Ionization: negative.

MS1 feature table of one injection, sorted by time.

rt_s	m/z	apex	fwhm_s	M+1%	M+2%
1283	341.088	9.1e3	19	13	-
1283	325.093	8.1e3	16	16	-
1283	371.099	4.5e3	19	-	-
1283	348.921	3.9e3	472	-	-
1283	409.076	1.9e3	16	-	-
1283	545.064	1.5e3	16	-	-
1283	674.205	1.3e3	11	-	-
1288	653.196	2.0e3	19	-	-
1291	321.156	1.2e3	19	-	-
1294	385.187	1.7e3	27	-	-
1294	407.156	1.3e3	16	-	-
1299	803.434	1.3e3	11	-	-
1302	569.210	3.2e3	14	30	-
1307	673.146	3.4e3	18	30	55
1310	734.299	6.8e3	18	37	-
1310	567.169	4.6e3	18	26	-
1310	421.164	4.2e3	21	25	32
1310	561.152	3.4e3	18	22	-
1310	817.390	3.4e3	16	36	-
1310	143.732	3.3e3	18	-	-
1310	475.220	2.0e3	21	-	-
1310	431.182	1.9e3	16	-	-
1312	605.158	1.6e4	18	27	56
1312	215.597	7.0e3	18	19	-
1312	629.140	1.3e3	18	-	-
1312	609.151	1.3e3	27	-	-
1312	515.155	1.3e3	24	-	-
1312	802.286	1.3e3	13	35	-
1312	467.112	1.2e3	13	-	-
1315	491.142	2.2e3	55	25	-
1315	365.182	1.8e3	13	-	-
1315	737.325	1.2e3	11	-	-
1318	377.182	7.0e3	13	18	-
1318	329.088	4.6e3	18	-	-
1320	435.188	2.5e3	21	-	-
1320	391.198	1.4e3	36	-	-
1323	389.182	3.8e3	34	22	-
1323	175.565	2.4e3	13	-	-
1323	363.166	1.9e3	18	-	-
1328	529.194	3.6e3	13	-	-
1328	487.106	2.2e3	20	-	-
1328	595.079	1.7e3	20	-	-
1328	497.188	1.3e3	15	-	-
1331	419.118	9.3e3	20	14	-
1331	571.100	5.1e3	18	23	49
1331	175.565	3.1e3	10	-	-
1331	593.082	3.0e3	20	-	-
1331	700.241	2.8e3	23	42	-
1331	707.242	2.5e3	15	-	-
1331	481.089	1.6e3	18	-	-
1331	703.268	1.6e3	15	-	-
1331	705.228	1.6e3	12	-	-
1331	722.223	1.5e3	15	-	-
1331	117.044	1.4e3	15	-	-
1333	401.110	1.1e4	18	16	-
1333	575.074	4.3e3	18	31	57
1333	423.092	3.8e3	18	-	-
1333	704.215	2.5e3	18	-	-
1333	305.162	2.4e3	15	-	-
1333	397.173	2.0e3	15	-	-
1333	177.552	1.9e3	15	-	-
1333	537.084	1.8e3	15	-	-
1333	727.209	1.5e3	15	-	-
1333	391.081	1.2e3	18	-	-
1335	469.097	4.6e3	20	-	-
1335	351.168	4.3e3	15	-	-
1335	709.200	1.6e3	21	-	-
1335	289.166	1.6e3	15	-	-
1335	643.062	1.4e3	18	-	-
1338	375.070	8.7e3	18	16	-
1338	421.076	7.1e3	15	16	-
1338	191.056	4.3e3	18	-	-
1338	595.041	2.7e3	18	-	-
1338	176.544	2.6e3	15	-	-
1338	295.140	2.6e3	18	-	-
1338	702.199	2.6e3	15	37	-
1338	707.185	2.2e3	10	-	-
1338	415.010	2.1e3	20	-	-
1338	597.038	1.6e3	13	-	-
1338	489.064	1.5e3	10	-	-
1338	443.058	1.3e3	13	-	-
1338	437.041	1.2e3	15	-	-
1341	337.151	4.0e3	16	-	-
1341	573.059	1.6e3	18	-	-
1341	724.182	1.3e3	18	-	-
1343	431.120	2.7e3	47	21	-
1343	605.085	2.3e3	16	-	-
1343	453.102	2.2e3	18	-	-
1343	499.108	1.9e3	13	-	-
1346	727.248	3.7e3	16	-	-
1346	667.349	1.9e3	11	-	-
1352	321.156	3.0e3	17	-	-
1360	697.214	3.5e3	331	39	-
1363	418.209	5.6e3	28	22	-
1363	903.245	3.5e3	41	38	15
1366	625.143	5.7e3	15	29	-
1366	671.149	1.5e3	15	-	-
1369	162.954	2.9e3	152	-	-
1371	380.129	3.4e3	403	-	-
1371	423.152	1.4e3	23	-	-
